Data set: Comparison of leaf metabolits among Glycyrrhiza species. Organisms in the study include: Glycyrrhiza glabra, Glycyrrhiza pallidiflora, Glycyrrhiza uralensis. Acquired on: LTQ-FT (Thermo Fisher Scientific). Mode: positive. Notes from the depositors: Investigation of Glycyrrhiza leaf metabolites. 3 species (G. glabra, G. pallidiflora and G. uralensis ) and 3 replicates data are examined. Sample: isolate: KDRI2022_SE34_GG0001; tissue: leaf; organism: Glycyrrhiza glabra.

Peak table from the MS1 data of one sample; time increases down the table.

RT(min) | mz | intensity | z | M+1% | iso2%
28.69 | 298.113 | 4.7e4 | - | - | -
28.69 | 559.170 | 3.9e4 | 1 | 22 | -
28.69 | 1083.493 | 3.6e4 | 1 | 47 | -
28.69 | 246.122 | 3.4e4 | 2 | 17 | -
28.69 | 987.376 | 2.5e4 | 1 | 50 | -
28.72 | 235.177 | 5.7e4 | - | - | -
28.72 | 449.108 | 4.4e4 | 1 | 22 | -
28.72 | 519.182 | 2.8e4 | - | - | -
28.72 | 713.156 | 2.8e4 | - | - | -
28.84 | 550.243 | 1.0e5 | 1 | 27 | -
28.87 | 810.373 | 2.5e4 | - | - | -
28.91 | 235.181 | 9.2e4 | - | - | -
28.91 | 811.420 | 4.4e4 | - | - | -
28.91 | 619.164 | 3.6e4 | - | - | -
28.91 | 374.145 | 3.0e4 | - | - | -
28.93 | 565.156 | 5.8e4 | 1 | 31 | -
28.93 | 379.039 | 2.8e4 | - | - | -
28.96 | 1123.679 | 9.5e4 | 1 | 76 | 25
28.99 | 302.160 | 6.8e4 | - | - | -
28.99 | 307.115 | 5.8e4 | - | - | -
28.99 | 304.107 | 2.9e4 | - | - | -
28.99 | 591.242 | 2.9e4 | - | - | -
29.03 | 495.184 | 1.2e5 | 1 | 25 | -
29.03 | 347.168 | 1.0e5 | 1 | 17 | -
29.03 | 490.229 | 7.0e4 | 1 | 27 | -
29.03 | 307.115 | 5.1e4 | - | - | -
29.03 | 473.187 | 3.7e4 | 1 | 22 | -
29.09 | 347.168 | 1.0e5 | 1 | 17 | -
29.09 | 481.098 | 4.7e4 | - | - | -
29.11 | 700.209 | 1.1e5 | 1 | 47 | 11
29.11 | 665.160 | 6.0e4 | - | - | -
29.11 | 705.131 | 4.9e4 | 1 | 38 | -
29.11 | 665.142 | 4.7e4 | 1 | 31 | -
29.11 | 705.153 | 4.3e4 | 1 | 39 | -
29.11 | 683.151 | 3.0e4 | 1 | 41 | -
29.14 | 235.181 | 9.8e4 | - | - | -
29.14 | 380.032 | 5.7e4 | 1 | 23 | -
29.14 | 584.180 | 5.1e4 | 1 | 36 | -
29.16 | 606.162 | 4.3e4 | 1 | 33 | -
29.19 | 235.181 | 1.2e5 | - | - | -
29.19 | 344.114 | 4.6e4 | - | - | -
29.19 | 601.207 | 4.4e4 | 1 | 24 | -
29.19 | 377.042 | 3.6e4 | - | - | -
29.19 | 484.218 | 2.6e4 | - | - | -
29.22 | 235.177 | 6.2e4 | - | - | -
29.22 | 681.167 | 5.7e4 | 1 | 24 | -
29.22 | 827.226 | 3.4e4 | 1 | 47 | -
29.27 | 235.181 | 8.5e4 | - | - | -
29.27 | 344.120 | 3.5e4 | 2 | 21 | -
29.27 | 715.183 | 3.5e4 | - | - | -
29.29 | 693.189 | 1.1e5 | 1 | 39 | 7
29.29 | 344.114 | 8.6e4 | - | - | -
29.29 | 344.123 | 7.3e4 | - | - | -
29.29 | 709.166 | 6.9e4 | 1 | 19 | -
29.29 | 690.193 | 6.7e4 | 2 | 69 | -
29.29 | 308.001 | 5.4e4 | - | - | -
29.29 | 1363.413 | 4.9e4 | 1 | 59 | -
29.29 | 1358.456 | 4.6e4 | 1 | 73 | -
29.29 | 355.086 | 3.8e4 | 2 | 40 | -
29.29 | 346.592 | 3.1e4 | 2 | 43 | -
29.29 | 229.411 | 2.9e4 | - | - | -
29.29 | 346.601 | 2.6e4 | 2 | 33 | -
29.32 | 1065.310 | 2.7e4 | 1 | 52 | -
29.32 | 486.157 | 2.6e4 | 2 | 40 | -
29.37 | 640.318 | 6.8e4 | 1 | 46 | -
29.37 | 645.273 | 6.3e4 | 1 | 29 | -
29.39 | 810.400 | 3.2e4 | - | - | -
29.39 | 493.192 | 2.5e4 | - | - | -
29.45 | 377.042 | 3.5e4 | - | - | -
29.48 | 235.181 | 1.2e5 | - | - | -
29.48 | 235.177 | 5.7e4 | - | - | -
29.51 | 933.252 | 3.4e4 | 1 | 44 | -
29.59 | 557.127 | 5.8e4 | 1 | 24 | -
29.59 | 535.125 | 2.6e4 | - | - | -
29.64 | 235.181 | 1.0e5 | - | - | -
29.64 | 723.214 | 3.8e4 | 1 | 34 | -
29.64 | 763.207 | 3.0e4 | 1 | 36 | -
29.66 | 673.138 | 3.6e4 | 1 | 34 | -
29.69 | 651.156 | 1.4e5 | 1 | 52 | 8
29.69 | 651.127 | 2.7e4 | 1 | 41 | 18
29.71 | 591.205 | 5.3e4 | 1 | 20 | -
29.74 | 271.188 | 2.6e4 | - | - | -
29.77 | 235.181 | 1.1e5 | 1 | 15 | -
29.77 | 645.273 | 7.8e4 | 1 | 27 | 8
29.77 | 640.318 | 7.4e4 | 1 | 50 | -
29.77 | 454.171 | 2.9e4 | - | - | -
29.82 | 494.260 | 1.3e5 | 1 | 20 | -
29.82 | 380.032 | 4.9e4 | 1 | 24 | -
29.82 | 459.223 | 4.8e4 | 1 | 28 | -
29.86 | 499.215 | 1.2e5 | 1 | 21 | -
29.88 | 647.253 | 4.8e4 | 1 | 27 | -
29.88 | 379.039 | 3.0e4 | - | - | -
29.91 | 642.297 | 5.0e4 | 1 | 30 | -
29.91 | 492.208 | 4.1e4 | 1 | 18 | -
29.91 | 497.163 | 4.0e4 | 1 | 27 | -
29.91 | 744.236 | 3.9e4 | 1 | 34 | -
29.91 | 749.191 | 2.6e4 | 1 | 37 | -
29.91 | 681.167 | 2.6e4 | - | - | -
29.94 | 509.166 | 1.4e5 | 1 | 20 | -
29.94 | 379.097 | 4.4e4 | - | - | -
29.94 | 475.218 | 3.6e4 | - | - | -
29.94 | 688.233 | 3.3e4 | 1 | 28 | -
29.97 | 378.037 | 1.4e5 | - | - | -
29.97 | 709.165 | 6.0e4 | 1 | 28 | -
29.97 | 688.214 | 5.3e4 | 1 | 24 | -
29.97 | 709.185 | 3.4e4 | 1 | 31 | -
29.97 | 693.169 | 3.2e4 | 1 | 34 | -
29.97 | 452.213 | 3.2e4 | - | - | -
29.97 | 457.168 | 2.8e4 | - | - | -
29.97 | 817.241 | 2.7e4 | 1 | 48 | -
29.97 | 731.181 | 2.7e4 | - | - | -
30.00 | 235.181 | 1.3e5 | - | - | -
30.00 | 651.156 | 9.1e4 | 1 | 45 | -
30.03 | 571.143 | 4.2e4 | - | - | -
30.03 | 549.140 | 4.0e4 | 1 | 33 | -
30.03 | 567.099 | 3.3e4 | - | - | -
30.05 | 735.212 | 5.8e4 | 1 | 37 | -
30.05 | 380.032 | 5.7e4 | - | - | -
30.08 | 972.337 | 1.3e5 | 1 | 41 | 13
30.08 | 1219.371 | 6.2e4 | 1 | 70 | -
30.08 | 235.177 | 6.0e4 | - | - | -
30.08 | 497.131 | 5.8e4 | - | - | -
30.08 | 1197.388 | 5.3e4 | 1 | 43 | -
30.08 | 299.592 | 5.3e4 | 2 | 35 | -
30.08 | 621.153 | 4.8e4 | 1 | 39 | -
30.08 | 713.229 | 4.6e4 | - | - | -
30.08 | 1214.415 | 4.6e4 | 1 | 73 | -
30.08 | 299.599 | 4.4e4 | 2 | 39 | -
30.08 | 581.187 | 4.0e4 | - | - | -
30.08 | 977.229 | 3.9e4 | 1 | 48 | -
30.08 | 618.171 | 3.7e4 | - | - | -
30.08 | 374.150 | 3.3e4 | - | - | -
30.08 | 675.188 | 3.3e4 | - | - | -
30.08 | 374.141 | 3.1e4 | - | - | -
30.08 | 977.269 | 3.1e4 | - | - | -
30.08 | 563.176 | 2.6e4 | - | - | -
30.11 | 730.257 | 6.7e4 | 1 | 39 | -
30.11 | 374.135 | 6.2e4 | 1 | 11 | -
30.11 | 379.090 | 4.2e4 | 1 | 16 | -
30.11 | 473.106 | 3.4e4 | - | - | -
30.13 | 451.124 | 2.6e4 | - | - | -
30.16 | 1209.352 | 8.5e4 | 1 | 58 | -
30.16 | 1231.335 | 4.5e4 | - | - | -
30.16 | 989.256 | 3.2e4 | - | - | -
30.19 | 465.103 | 7.1e4 | 1 | 43 | -
30.19 | 701.194 | 6.9e4 | 1 | 28 | -
30.19 | 1238.343 | 3.7e4 | - | - | -
30.19 | 316.564 | 2.8e4 | - | - | -
30.19 | 316.571 | 2.7e4 | - | - | -
30.19 | 204.057 | 2.6e4 | - | - | -
30.21 | 305.570 | 5.2e4 | 1 | 27 | -
30.24 | 306.085 | 9.6e4 | - | - | -
30.24 | 309.998 | 4.8e4 | - | - | -
30.24 | 1221.371 | 3.6e4 | - | - | -
30.24 | 204.052 | 3.2e4 | - | - | -
30.24 | 611.198 | 3.2e4 | - | - | -
30.24 | 612.188 | 2.7e4 | 1 | 19 | -
30.27 | 303.050 | 1.1e5 | 1 | 15 | -
30.27 | 203.717 | 7.6e4 | 3 | 23 | -
30.27 | 203.719 | 6.1e4 | 3 | 29 | -
30.27 | 709.199 | 5.9e4 | - | - | -
30.27 | 303.044 | 2.9e4 | - | - | -
30.29 | 203.720 | 1.2e5 | 3 | 29 | -
30.29 | 306.071 | 5.0e4 | 2 | 28 | -
30.32 | 611.184 | 1.4e5 | - | - | -
30.32 | 308.001 | 6.0e4 | - | - | -
30.32 | 203.722 | 5.8e4 | 3 | 57 | -
30.32 | 309.999 | 3.8e4 | - | - | -
30.32 | 1221.278 | 3.0e4 | - | - | -
30.35 | 305.585 | 1.2e5 | - | - | -
30.35 | 203.717 | 6.2e4 | 3 | 48 | -
30.35 | 933.253 | 6.1e4 | 1 | 29 | -
30.37 | 1240.292 | 3.2e4 | 2 | 141 | -
30.40 | 935.214 | 8.8e4 | 2 | 76 | -
30.40 | 305.570 | 5.5e4 | - | - | -
30.40 | 611.118 | 5.1e4 | - | - | -
30.42 | 633.116 | 1.1e5 | 1 | 18 | -
30.42 | 1245.305 | 7.7e4 | - | - | -
30.42 | 665.264 | 5.6e4 | - | - | -
30.42 | 757.220 | 3.7e4 | - | - | -
30.42 | 316.564 | 3.4e4 | - | - | -
30.42 | 779.202 | 3.4e4 | - | - | -
30.42 | 630.108 | 3.3e4 | 2 | 57 | -
30.42 | 494.260 | 2.9e4 | - | - | -
30.45 | 665.172 | 1.3e5 | 1 | 25 | -
30.45 | 345.571 | 6.5e4 | 2 | 29 | -
30.45 | 774.247 | 6.2e4 | 1 | 40 | -
30.45 | 660.308 | 3.5e4 | 1 | 42 | -
30.45 | 549.218 | 3.1e4 | - | - | -
30.47 | 688.246 | 8.7e4 | 1 | 26 | -
30.47 | 693.201 | 6.9e4 | 1 | 38 | -
30.47 | 509.166 | 4.3e4 | - | - | -
30.47 | 671.219 | 2.6e4 | - | - | -
30.50 | 839.224 | 1.2e5 | 1 | 36 | -
30.50 | 235.181 | 9.7e4 | - | - | -
30.50 | 309.998 | 3.8e4 | - | - | -
30.50 | 491.164 | 3.0e4 | - | - | -
30.50 | 486.209 | 3.0e4 | - | - | -
30.50 | 855.188 | 3.0e4 | - | - | -
30.50 | 834.268 | 2.7e4 | - | - | -
